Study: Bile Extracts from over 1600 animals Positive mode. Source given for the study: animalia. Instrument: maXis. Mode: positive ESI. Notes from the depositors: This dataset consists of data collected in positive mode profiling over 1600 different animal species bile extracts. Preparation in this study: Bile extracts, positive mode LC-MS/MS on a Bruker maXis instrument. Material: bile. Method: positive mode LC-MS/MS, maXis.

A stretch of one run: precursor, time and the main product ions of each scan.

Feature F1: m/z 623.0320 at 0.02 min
<mz>540.006 623.033 477.990 558.016 393.971 455.989 475.990 413.978 415.970 541.003 331.953 351.957 289.942 457.985</mz>
<ab>1.00 0.97 0.40 0.33 0.27 0.25 0.21 0.18 0.14 0.12 0.11 0.09 0.08 0.08</ab>

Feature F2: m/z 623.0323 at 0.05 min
<mz>540.005 623.032 477.989 558.017 393.973 475.994 455.987 413.978 415.972 541.012 331.954 351.961 289.944 457.982</mz>
<ab>1.00 0.96 0.41 0.33 0.29 0.22 0.21 0.17 0.14 0.13 0.13 0.10 0.10 0.06</ab>

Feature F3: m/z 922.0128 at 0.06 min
<mz>922.010 301.144 643.881 705.966 252.131</mz>
<ab>1.00 0.07 0.06 0.05 0.05</ab>

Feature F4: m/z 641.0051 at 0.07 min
<mz>602.024 603.023 398.970 581.943 540.002</mz>
<ab>1.00 0.13 0.12 0.11 0.10</ab>

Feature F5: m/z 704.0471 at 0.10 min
<mz>644.006 643.897 602.033 645.021 657.959 643.856 685.865 516.712 316.962 234.047</mz>
<ab>1.00 0.13 0.11 0.09 0.08 0.06 0.05 0.05 0.05 0.05</ab>

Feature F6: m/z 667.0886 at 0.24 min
<mz>622.029 201.936 296.068 185.963 280.089 235.054 376.980 191.078 236.990 169.984 180.006 203.930 276.005 104.109</mz>
<ab>1.00 0.78 0.77 0.60 0.43 0.43 0.29 0.27 0.27 0.25 0.23 0.22 0.22 0.21</ab>

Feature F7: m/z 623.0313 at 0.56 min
<mz>540.004 623.033 477.990 558.018 475.992 393.967 455.985 413.978 331.953 415.969 289.947 541.000 351.961 333.947</mz>
<ab>1.00 0.84 0.44 0.37 0.24 0.21 0.21 0.18 0.17 0.16 0.11 0.10 0.07 0.06</ab>

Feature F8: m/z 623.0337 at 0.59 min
<mz>540.004 623.031 477.991 558.019 393.969 475.995 455.990 413.979 541.016 415.970 331.954 289.944 290.921 351.956</mz>
<ab>1.00 0.82 0.39 0.36 0.28 0.26 0.20 0.19 0.12 0.11 0.10 0.10 0.08 0.07</ab>

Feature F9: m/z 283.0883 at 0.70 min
<mz>136.062 152.058 137.046 137.070 153.042 116.067 180.093 166.082 174.052 200.123 210.116 161.081 114.070 187.102</mz>
<ab>1.00 0.56 0.19 0.13 0.11 0.09 0.09 0.08 0.08 0.08 0.07 0.07 0.06 0.06</ab>

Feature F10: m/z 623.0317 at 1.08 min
<mz>540.006 623.032 477.989 558.018 393.969 455.988 475.996 413.978 415.973 331.955 541.008 351.962 289.945 457.982</mz>
<ab>1.00 0.93 0.45 0.33 0.30 0.24 0.22 0.17 0.17 0.15 0.13 0.10 0.08 0.07</ab>

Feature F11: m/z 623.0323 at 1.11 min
<mz>540.006 623.032 477.988 558.018 475.994 393.972 455.988 413.977 415.972 331.953 541.011 351.958 289.944 457.982</mz>
<ab>1.00 0.79 0.38 0.33 0.25 0.23 0.16 0.15 0.12 0.11 0.11 0.09 0.08 0.08</ab>

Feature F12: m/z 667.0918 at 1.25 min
<mz>622.025 623.019 540.010 558.022 496.986 539.963 496.001 466.069 111.083 622.928 171.119 401.959 148.012 151.078</mz>
<ab>1.00 0.17 0.14 0.07 0.06 0.05 0.05 0.05 0.05 0.04 0.04 0.04 0.04 0.04</ab>

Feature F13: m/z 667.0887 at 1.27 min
<mz>622.035 623.029 540.015 558.007 381.118 494.102 248.055 333.151 612.514 422.916 539.920</mz>
<ab>1.00 0.15 0.15 0.07 0.05 0.04 0.04 0.04 0.04 0.04 0.04</ab>

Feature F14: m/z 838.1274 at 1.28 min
<mz>622.030 217.099 144.080 218.097 621.948 623.022 621.856 621.890 622.926 145.088 217.060 477.985 624.038 539.964</mz>
<ab>1.00 0.37 0.32 0.20 0.20 0.17 0.05 0.04 0.04 0.04 0.04 0.03 0.03 0.03</ab>

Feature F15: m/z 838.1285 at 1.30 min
<mz>622.026 144.083 217.098 621.931 218.102 623.038 145.087 218.065 622.983 624.052 540.014 219.107 644.002 214.110</mz>
<ab>1.00 0.37 0.21 0.12 0.12 0.10 0.05 0.04 0.04 0.04 0.03 0.03 0.02 0.02</ab>

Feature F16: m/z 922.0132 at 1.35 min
<mz>922.016 366.059 291.079 626.193 262.120 877.318 198.030 616.034</mz>
<ab>1.00 0.07 0.05 0.04 0.04 0.04 0.04 0.04</ab>

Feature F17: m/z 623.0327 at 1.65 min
<mz>540.007 623.032 477.988 558.014 393.970 455.991 475.994 413.976 415.973 331.955 541.003 351.962 289.945 373.965</mz>
<ab>1.00 0.85 0.42 0.33 0.24 0.22 0.19 0.17 0.15 0.13 0.11 0.07 0.07 0.06</ab>

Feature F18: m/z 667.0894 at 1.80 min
<mz>622.027 540.007 623.020 558.013 217.065 602.034 461.467 455.020 260.107 396.081 521.996</mz>
<ab>1.00 0.16 0.14 0.05 0.05 0.05 0.05 0.05 0.04 0.04 0.04</ab>

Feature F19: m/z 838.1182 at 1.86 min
<mz>622.028 144.084 217.092 621.965 623.039 218.090 622.974 623.008 136.047 621.893 145.089 621.848 360.142 495.188</mz>
<ab>1.00 0.41 0.39 0.20 0.11 0.10 0.08 0.07 0.06 0.06 0.06 0.05 0.05 0.05</ab>

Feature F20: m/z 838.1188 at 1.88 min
<mz>622.028 217.099 218.092 144.081 623.037 621.942 144.057 145.089 545.656 656.644 528.657 357.066 421.086 624.055</mz>
<ab>1.00 0.52 0.30 0.23 0.22 0.21 0.17 0.10 0.08 0.06 0.05 0.05 0.05 0.05</ab>

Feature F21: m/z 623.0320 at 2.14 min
<mz>540.006 623.032 477.989 558.016 393.971 475.994 413.977 455.986 415.973 331.956 541.006 351.961 289.944 457.987</mz>
<ab>1.00 0.88 0.39 0.31 0.28 0.23 0.19 0.19 0.16 0.13 0.12 0.09 0.09 0.08</ab>

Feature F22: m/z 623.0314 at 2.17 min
<mz>623.033 540.006 477.989 558.018 393.969 475.995 455.986 413.976 415.973 331.956 541.007 351.960 457.988 289.945</mz>
<ab>1.00 0.99 0.45 0.36 0.31 0.24 0.23 0.16 0.16 0.15 0.15 0.12 0.09 0.08</ab>

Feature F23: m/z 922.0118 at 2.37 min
<mz>922.011 302.116 301.088 359.158 790.023 789.887 408.143 464.240 634.162</mz>
<ab>1.00 0.07 0.07 0.06 0.06 0.05 0.05 0.05 0.05</ab>

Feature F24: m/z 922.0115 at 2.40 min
<mz>922.017 338.066 320.067 109.074 301.097 533.152 543.149 184.072 434.085 680.216</mz>
<ab>1.00 0.06 0.05 0.05 0.05 0.05 0.05 0.04 0.04 0.04</ab>

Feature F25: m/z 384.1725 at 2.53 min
<mz>271.090 384.175 253.080 227.068 272.096 184.058 166.053 128.030 272.058 227.027 225.087 201.129 327.077 209.053</mz>
<ab>1.00 0.21 0.17 0.14 0.13 0.12 0.09 0.06 0.05 0.05 0.04 0.03 0.03 0.03</ab>

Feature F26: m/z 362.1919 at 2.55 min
<mz>173.129 132.103 169.064 284.160 219.135 201.127 126.054 238.159 125.070 116.072 280.169 185.089 213.094 127.058</mz>
<ab>1.00 0.95 0.73 0.72 0.60 0.51 0.30 0.29 0.27 0.25 0.23 0.17 0.16 0.15</ab>

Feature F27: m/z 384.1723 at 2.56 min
<mz>271.091 384.171 253.080 272.095 184.059 227.063 114.066 128.028 206.095 382.202 327.075 140.080 338.213 273.101</mz>
<ab>1.00 0.34 0.20 0.16 0.13 0.11 0.09 0.07 0.06 0.05 0.04 0.04 0.04 0.04</ab>

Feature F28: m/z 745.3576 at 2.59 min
<mz>384.172 271.090 385.169 272.092 384.065 386.178 273.098 276.131 729.239 245.088 274.098 215.135 479.126</mz>
<ab>1.00 0.30 0.21 0.08 0.03 0.02 0.02 0.02 0.02 0.02 0.02 0.02 0.02</ab>

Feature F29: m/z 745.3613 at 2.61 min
<mz>384.173 271.091 385.177 386.187 252.111 272.105</mz>
<ab>1.00 0.31 0.16 0.04 0.03 0.02</ab>

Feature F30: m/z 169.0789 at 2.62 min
<mz>169.078 115.054 142.067 139.072 153.091 140.049 126.062 116.061</mz>
<ab>1.00 0.13 0.10 0.07 0.06 0.05 0.04 0.03</ab>
